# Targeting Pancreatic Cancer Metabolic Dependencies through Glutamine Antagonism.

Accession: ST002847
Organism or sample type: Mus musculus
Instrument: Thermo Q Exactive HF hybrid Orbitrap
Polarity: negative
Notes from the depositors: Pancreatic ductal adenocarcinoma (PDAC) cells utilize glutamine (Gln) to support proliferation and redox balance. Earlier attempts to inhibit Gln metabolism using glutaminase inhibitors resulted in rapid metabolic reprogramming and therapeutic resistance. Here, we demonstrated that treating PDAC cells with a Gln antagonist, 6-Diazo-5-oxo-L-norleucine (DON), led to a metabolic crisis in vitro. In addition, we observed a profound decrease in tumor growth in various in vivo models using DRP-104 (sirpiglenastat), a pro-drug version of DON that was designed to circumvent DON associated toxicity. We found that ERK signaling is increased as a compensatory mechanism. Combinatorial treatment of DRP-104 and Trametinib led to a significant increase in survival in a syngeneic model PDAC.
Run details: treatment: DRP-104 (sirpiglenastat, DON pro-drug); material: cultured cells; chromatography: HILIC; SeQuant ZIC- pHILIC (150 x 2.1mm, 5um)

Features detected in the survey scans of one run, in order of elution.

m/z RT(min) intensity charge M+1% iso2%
187.0605 5.18 3.8e4 - - -
150.0552 5.20 2.8e4 - - -
85.0283 5.22 1.3e5 - - -
150.0548 5.22 3.2e4 - - -
106.0398 5.24 6.8e4 - - -
137.0344 5.24 3.7e4 - - -
139.0058 5.29 9.6e4 - - -
166.0925 5.29 7.2e4 - - -
191.0818 5.31 8.7e4 - - -
233.0594 5.31 4.1e4 - - -
217.1073 5.38 2.7e4 - - -
126.9038 5.49 9.6e4 - - -
94.9960 5.56 4.6e4 - - -
91.0368 5.58 3.6e4 - - -
107.9329 5.60 1.7e5 - - -
134.8641 5.60 1.5e5 - - -
111.0404 5.60 5.4e4 - - -
110.9981 5.60 5.3e4 - - -
166.0159 5.67 3.9e4 - - -
91.0364 5.67 3.6e4 - - -
187.1080 5.69 6.7e4 - - -
192.0327 5.69 5.8e4 - - -
157.0498 5.69 2.6e4 - - -
201.0873 5.73 1.8e5 - - -
196.0399 5.77 3.4e4 - - -
169.0973 5.86 1.9e5 - - -
128.0348 5.86 5.0e4 - - -
166.0915 5.88 7.7e4 - - -
136.0183 5.95 6.6e4 - - -
217.1187 5.95 6.3e4 - - -
127.9824 5.99 5.0e4 - - -
136.0183 6.06 9.5e4 - - -
185.0810 6.11 4.0e4 - - -
132.0112 6.13 1.3e5 - - -
168.0492 6.13 1.1e5 - - -
187.0603 6.13 2.9e4 - - -
218.1600 6.17 8.2e4 1 9 -
166.0913 6.17 7.8e4 - - -
218.0440 6.19 8.7e4 1 9 -
166.0143 6.19 8.3e4 - - -
